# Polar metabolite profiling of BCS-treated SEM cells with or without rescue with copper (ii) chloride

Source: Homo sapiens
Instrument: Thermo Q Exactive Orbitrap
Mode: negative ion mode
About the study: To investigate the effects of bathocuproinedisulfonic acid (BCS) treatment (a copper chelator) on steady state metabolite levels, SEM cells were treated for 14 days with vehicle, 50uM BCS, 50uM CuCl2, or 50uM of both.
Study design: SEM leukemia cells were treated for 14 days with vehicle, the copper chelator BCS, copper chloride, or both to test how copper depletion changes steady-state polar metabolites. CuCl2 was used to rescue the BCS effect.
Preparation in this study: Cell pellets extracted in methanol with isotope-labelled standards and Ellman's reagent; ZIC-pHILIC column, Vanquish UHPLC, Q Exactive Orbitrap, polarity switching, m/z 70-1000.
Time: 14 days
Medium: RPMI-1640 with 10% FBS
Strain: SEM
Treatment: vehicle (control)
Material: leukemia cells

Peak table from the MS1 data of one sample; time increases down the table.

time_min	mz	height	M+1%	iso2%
10.48	215.020	2.2e5	-	-
10.48	258.921	1.9e5	-	-
10.48	231.028	1.7e5	-	-
10.48	347.040	1.5e5	-	-
10.48	173.082	1.3e5	-	-
10.48	139.023	1.2e5	-	-
10.48	124.988	1.2e5	-	-
10.50	171.030	2.8e5	-	-
10.50	261.109	1.2e5	-	-
10.50	210.972	1.1e5	-	-
10.53	154.947	2.6e5	-	-
10.53	198.954	1.8e5	-	-
10.53	183.030	1.3e5	-	-
10.53	288.950	1.3e5	-	-
10.53	106.996	1.1e5	-	-
10.55	118.051	1.4e5	-	-
10.55	111.045	9.6e4	-	-
10.58	391.089	3.9e5	-	-
10.58	162.041	1.3e5	-	-
10.60	409.099	3.5e5	29	-
10.60	361.007	2.4e5	-	-
10.60	458.903	6.1e5	20	53
10.60	205.047	4.8e5	-	-
10.60	242.031	3.5e5	-	-
10.60	227.020	2.8e5	-	-
10.60	297.883	2.8e5	-	-
10.60	258.062	2.3e5	-	-
10.60	389.074	1.3e5	15	-
10.60	155.035	1.2e5	-	-
10.60	229.012	1.2e5	-	-
10.60	92.022	1.2e5	-	-
10.60	369.047	1.2e5	-	-
10.60	198.041	1.1e5	-	-
10.60	153.019	1.0e5	-	-
10.62	241.031	1.2e5	-	-
10.63	144.030	1.0e6	-	-
10.63	182.010	5.7e5	-	-
10.63	205.036	5.1e5	-	-
10.63	143.046	4.7e5	-	-
10.63	194.007	2.8e5	-	-
10.63	233.030	2.6e5	-	-
10.63	182.046	2.6e5	-	-
10.63	302.052	2.3e5	-	-
10.63	319.067	2.2e5	-	-
10.63	256.046	1.6e5	-	-
10.63	397.079	1.3e5	-	-
10.63	100.040	1.2e5	-	-
10.63	379.069	1.1e5	-	-
10.63	135.971	1.1e5	-	-
10.63	392.092	1.1e5	-	-
10.63	139.040	1.0e5	-	-
10.65	353.091	9.7e4	-	-
10.65	235.046	7.4e5	-	-
10.65	221.030	6.9e5	-	-
10.65	283.030	6.6e5	4	-
10.65	126.020	6.5e5	-	-
10.65	359.120	5.9e5	-	-
10.65	337.042	5.2e5	9	-
10.65	125.024	4.6e5	-	-
10.65	377.017	4.1e5	16	-
10.65	170.010	4.0e5	-	-
10.65	395.027	3.4e5	-	-
10.65	261.025	3.2e5	-	-
10.65	367.106	2.9e5	-	-
10.65	307.067	2.9e5	-	-
10.65	280.978	2.8e5	-	-
10.65	110.025	2.7e5	-	-
10.65	220.046	2.4e5	-	-
10.65	262.057	1.8e5	-	-
10.65	84.009	1.6e5	-	-
10.65	238.036	1.6e5	-	-
10.65	215.033	1.5e5	-	-
10.65	395.064	1.4e5	-	-
10.65	212.057	1.2e5	-	-
10.65	254.031	1.1e5	-	-
10.65	226.036	1.0e5	-	-
10.65	271.058	1.0e5	-	-
10.67	259.023	4.7e5	-	-
10.67	376.998	1.7e5	-	-
10.68	161.046	1.9e6	7	-
10.68	177.004	1.5e6	-	-
10.68	364.057	8.9e5	-	-
10.68	175.025	7.1e5	-	-
10.68	187.025	6.7e5	-	-
10.68	362.005	5.3e5	-	-
10.68	198.986	4.1e5	-	-
10.68	141.019	2.5e5	-	-
10.68	393.012	2.0e5	-	-
10.68	293.069	1.6e5	-	-
10.68	205.052	1.4e5	-	-
10.68	235.014	1.4e5	-	-
10.68	398.981	1.4e5	-	-
10.68	225.062	1.2e5	-	-
10.68	376.021	1.1e5	-	-
10.68	286.038	1.0e5	-	-
10.68	219.036	9.6e4	-	-
10.70	351.073	1.5e5	-	-
10.70	201.038	6.3e5	-	-
10.70	407.084	6.1e5	16	-
10.70	206.031	5.1e5	-	-
10.70	358.956	2.4e5	-	-
10.70	239.077	2.0e5	-	-
10.70	189.004	1.9e5	-	-
10.70	221.013	1.8e5	-	-
10.70	204.999	1.7e5	-	-
10.70	159.030	1.5e5	-	-
10.70	282.034	1.5e5	-	-
10.70	114.020	1.2e5	-	-
10.70	179.120	1.1e5	-	-
10.70	372.019	1.1e5	-	-
10.70	96.985	1.0e5	-	-
10.72	320.068	6.0e5	-	-
10.73	318.015	1.0e6	-	-
10.73	351.038	8.4e5	12	-
10.73	349.022	5.2e5	-	-
10.73	133.008	4.1e5	-	-
10.73	263.041	4.1e5	-	-
10.73	333.028	3.7e5	17	-
10.73	133.055	3.5e5	-	-
10.73	247.027	2.5e5	-	-
10.73	132.972	1.9e5	-	-
10.73	299.015	1.9e5	-	-
10.73	133.006	1.7e5	-	-
10.73	348.025	1.4e5	-	-
10.73	277.037	1.4e5	-	-
10.73	306.052	1.3e5	-	-
10.73	188.982	1.3e5	-	-
10.73	395.083	1.3e5	-	-
10.73	141.092	1.2e5	-	-
10.73	198.004	1.2e5	-	-
10.73	431.029	1.0e5	-	-
10.73	288.917	1.0e5	-	-
10.75	274.025	9.6e5	-	-
10.75	307.048	4.6e5	13	-
10.75	308.993	3.8e5	-	-
10.75	350.041	1.6e5	-	-
10.75	236.988	1.1e6	5	-
10.75	305.032	5.8e5	8	-
10.75	235.992	3.2e5	-	-
10.75	313.969	1.6e5	-	-
10.75	170.028	1.6e5	-	-
10.75	350.038	1.4e5	-	-
10.75	386.970	1.2e5	-	-
10.75	221.046	1.0e5	-	-
10.78	314.966	6.3e5	11	6
10.78	133.020	5.4e5	-	-
10.78	71.014	5.0e5	-	-
10.78	170.994	4.5e5	-	-
10.78	132.974	3.6e5	-	-
10.78	133.022	1.6e5	-	-
10.78	133.023	1.3e5	-	-
10.78	392.943	1.1e5	-	-
10.78	289.018	1.1e5	-	-
10.78	375.057	1.0e5	-	-
10.80	273.073	1.3e5	-	-
10.80	154.996	1.7e5	-	-
10.83	133.056	2.2e5	-	-
10.83	382.551	1.2e5	-	-
10.85	445.054	1.3e5	-	-
10.85	259.046	1.0e6	12	-
10.85	185.009	4.2e5	-	-
10.85	78.959	2.1e5	-	-
10.85	345.058	1.5e5	-	-
10.85	315.036	1.2e5	-	-
10.85	232.925	1.0e5	-	-
10.88	168.991	1.1e6	-	-
10.88	245.030	8.0e5	16	-
10.88	351.057	1.2e5	-	-
10.88	97.029	1.0e5	-	-
10.90	274.057	1.1e5	-	-
10.90	436.976	7.6e5	-	-
10.90	305.052	3.7e5	-	-
10.90	193.992	3.7e5	-	-
10.90	228.051	2.8e5	-	-
10.90	211.025	2.3e5	-	-
10.90	201.041	1.5e5	-	-
10.90	393.067	1.4e5	-	-
10.90	258.921	1.4e5	-	-
10.90	174.947	1.2e5	-	-
10.90	564.965	1.1e5	-	-
10.90	269.030	9.9e4	-	-
10.93	217.035	1.5e6	9	-
10.93	409.099	3.2e5	11	-
10.93	139.040	1.9e5	-	-
10.93	123.045	1.3e5	-	-
10.95	259.057	1.6e5	-	-
10.95	161.009	1.1e6	-	-
10.95	149.009	1.1e6	-	-
10.95	349.022	6.9e5	12	-
10.95	88.988	6.1e5	-	-
10.95	119.035	3.8e5	-	-
10.95	437.979	1.8e5	-	-
10.95	425.039	1.7e5	-	-
10.95	348.026	1.5e5	-	-
10.95	142.999	1.4e5	-	-
10.95	203.020	1.3e5	-	-
10.95	407.008	1.2e5	-	-
10.95	400.021	1.1e5	-	-
10.95	150.002	1.0e5	-	-
10.95	248.041	9.9e4	-	-
